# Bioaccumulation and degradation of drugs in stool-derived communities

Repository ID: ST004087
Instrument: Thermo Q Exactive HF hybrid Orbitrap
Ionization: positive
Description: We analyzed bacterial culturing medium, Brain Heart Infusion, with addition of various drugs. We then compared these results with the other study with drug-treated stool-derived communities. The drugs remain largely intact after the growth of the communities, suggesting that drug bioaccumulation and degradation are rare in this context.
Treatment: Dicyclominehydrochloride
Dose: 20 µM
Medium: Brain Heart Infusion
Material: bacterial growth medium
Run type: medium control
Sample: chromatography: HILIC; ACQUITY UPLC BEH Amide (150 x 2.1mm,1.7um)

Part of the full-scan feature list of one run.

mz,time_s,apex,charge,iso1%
700.326,175,4.0e5,-,-
132.066,175,3.8e5,-,-
544.773,175,3.7e5,-,-
409.208,175,3.7e5,-,-
886.415,175,3.7e5,-,-
460.252,175,3.6e5,-,-
279.198,175,3.6e5,-,-
353.212,175,3.3e5,-,-
235.093,175,4.3e6,1,10
157.108,175,4.1e6,-,-
295.114,175,3.7e6,1,11
282.118,175,3.6e6,-,-
305.146,175,3.2e6,1,12
303.203,175,3.2e6,-,-
262.104,175,2.4e6,-,-
133.584,175,2.0e6,-,-
250.092,175,1.9e6,-,-
220.082,175,1.7e6,-,-
274.103,175,1.6e6,-,-
259.093,175,1.5e6,-,-
408.209,175,1.2e6,-,-
411.162,175,8.4e5,-,-
292.103,175,8.2e5,-,-
283.153,175,7.9e5,-,-
555.205,175,7.7e5,-,-
378.151,175,6.6e5,-,-
264.119,175,6.4e5,-,-
324.184,175,6.0e5,-,-
388.183,175,5.9e5,-,-
556.299,175,5.5e5,-,-
317.146,175,4.6e5,-,-
392.166,175,4.0e5,-,-
276.119,175,4.7e6,1,10
253.130,175,3.7e6,1,14
143.105,175,3.7e6,-,-
136.590,175,2.8e6,-,-
161.129,175,1.9e6,-,-
646.324,175,1.7e6,-,-
238.092,175,1.5e6,-,-
231.098,175,1.4e6,-,-
309.130,175,1.1e6,-,-
313.175,175,1.1e6,-,-
253.085,175,8.9e5,-,-
381.711,175,8.3e5,-,-
344.201,175,7.7e5,-,-
249.145,175,6.6e5,-,-
435.173,175,6.6e5,-,-
590.299,175,6.4e5,2,68
389.167,175,6.1e5,-,-
353.156,175,6.0e5,-,-
143.608,175,5.3e5,-,-
171.113,175,5.0e5,-,-
172.108,175,5.0e5,-,-
197.092,175,3.8e5,-,-
381.151,175,3.7e5,-,-
667.331,175,3.6e5,-,-
414.127,175,3.4e5,-,-
285.204,176,2.2e6,-,-
361.208,176,1.0e6,-,-
436.240,176,8.2e5,-,-
666.662,176,5.9e5,-,-
376.227,176,5.6e5,-,-
481.160,176,5.2e5,-,-
633.346,176,4.5e5,-,-
342.177,176,4.4e5,-,-
445.276,176,4.3e5,-,-
367.198,176,3.6e5,-,-
195.123,176,3.3e5,-,-
476.199,176,4.1e6,-,-
364.065,176,3.8e6,1,12
446.261,176,3.7e6,1,21
157.074,176,3.6e6,-,-
234.109,176,3.3e6,1,10
260.172,176,1.5e6,-,-
221.077,176,1.3e6,-,-
361.220,176,1.3e6,-,-
589.310,176,1.2e6,2,87
95.061,176,1.2e6,-,-
404.250,176,1.1e6,-,-
261.119,176,1.1e6,-,-
83.061,176,1.1e6,-,-
152.057,176,1.0e6,-,-
408.234,176,9.7e5,-,-
695.674,176,8.7e5,3,142
290.207,176,8.7e5,-,-
251.192,176,8.6e5,-,-
93.045,176,7.2e5,-,-
265.239,176,6.7e5,-,-
395.204,176,6.2e5,-,-
388.231,176,5.7e5,-,-
533.293,176,4.8e5,-,-
440.238,176,4.5e5,-,-
313.143,176,4.5e5,-,-
304.207,176,4.5e5,-,-
484.251,176,3.2e5,-,-
675.331,177,2.0e6,-,-
257.197,177,2.0e6,-,-
400.231,177,1.7e6,-,-
675.284,177,1.6e6,1,30
252.134,177,1.4e6,-,-
416.262,177,1.2e6,-,-
414.246,177,1.2e6,-,-
315.203,177,1.1e6,-,-
193.082,177,1.1e6,-,-
181.157,177,9.2e5,-,-
256.153,177,4.8e5,-,-
440.740,177,4.5e5,-,-
158.092,177,3.3e6,-,-
457.277,177,2.1e6,1,21
336.140,177,2.0e6,-,-
582.302,177,1.0e6,2,73
438.736,177,9.1e5,-,-
258.187,177,7.8e5,-,-
302.520,177,4.2e5,-,-
263.088,178,2.3e6,-,-
577.247,178,2.2e6,1,27
174.135,178,1.3e6,3,48
322.708,178,1.2e6,-,-
315.713,178,7.6e5,-,-
723.351,178,7.5e5,-,-
329.194,178,6.4e5,-,-
241.129,178,5.3e5,-,-
113.071,178,5.1e5,-,-
108.056,178,4.8e5,-,-
293.218,178,3.4e6,-,-
138.137,178,3.1e6,-,-
372.224,178,2.8e6,-,-
317.193,178,2.3e6,-,-
669.352,178,1.4e6,2,63
112.076,178,1.2e6,-,-
112.087,178,1.1e6,-,-
517.274,178,7.1e5,-,-
175.770,178,6.7e5,-,-
102.092,178,6.3e5,-,-
146.129,178,4.5e5,-,-
154.157,178,4.0e5,-,-
82.066,178,3.6e5,-,-
490.215,178,3.1e6,1,21
396.237,178,2.8e6,2,37
313.187,178,1.5e6,-,-
360.224,178,1.3e6,-,-
147.614,178,1.3e6,-,-
191.066,178,1.1e6,-,-
101.108,178,1.1e6,-,-
92.131,178,7.1e5,-,-
572.341,178,4.4e5,-,-
79.022,179,4.7e6,-,-
430.241,179,3.8e6,1,19
247.658,179,3.5e6,-,-
289.187,179,3.5e6,-,-
257.234,179,3.4e6,1,18
494.309,179,3.0e6,1,28
70.066,179,2.0e6,-,-
611.304,179,8.3e5,-,-
475.288,179,6.7e5,-,-
431.261,179,5.4e5,-,-
503.282,179,5.1e5,-,-
61.538,179,5.0e5,-,-
328.162,179,4.0e5,-,-
391.201,179,2.0e6,-,-
257.125,179,1.9e6,-,-
662.823,179,1.7e6,2,78
257.179,179,1.4e6,-,-
558.325,179,1.1e6,-,-
533.275,179,1.0e6,-,-
231.623,179,1.0e6,-,-
477.751,179,8.0e5,2,36
411.217,179,8.0e5,-,-
402.234,179,7.7e5,-,-
390.235,179,7.6e5,-,-
301.187,179,7.4e5,-,-
493.178,179,7.2e5,-,-
120.607,179,6.0e5,-,-
416.250,179,5.5e5,-,-
439.925,179,4.8e5,-,-
99.092,179,4.8e5,-,-
443.261,179,4.4e5,-,-
64.088,179,3.8e5,-,-
64.034,179,3.6e5,-,-
239.648,179,3.6e5,-,-
321.141,179,3.2e6,-,-
391.146,179,2.3e6,-,-
262.103,179,1.8e6,-,-
285.119,179,1.6e6,-,-
260.053,179,1.4e6,-,-
657.328,179,1.3e6,2,67
522.764,179,1.3e6,2,63
447.257,179,9.9e5,-,-
347.204,179,9.7e5,-,-
695.342,179,8.7e5,-,-
249.072,179,8.0e5,-,-
219.147,179,6.6e5,-,-
64.033,179,6.2e5,-,-
358.209,179,5.5e5,-,-
587.293,179,4.6e5,-,-
318.177,179,4.0e5,-,-
340.198,179,3.7e5,-,-
213.098,180,2.8e6,1,12
319.198,180,2.4e6,-,-
318.130,180,2.1e6,-,-
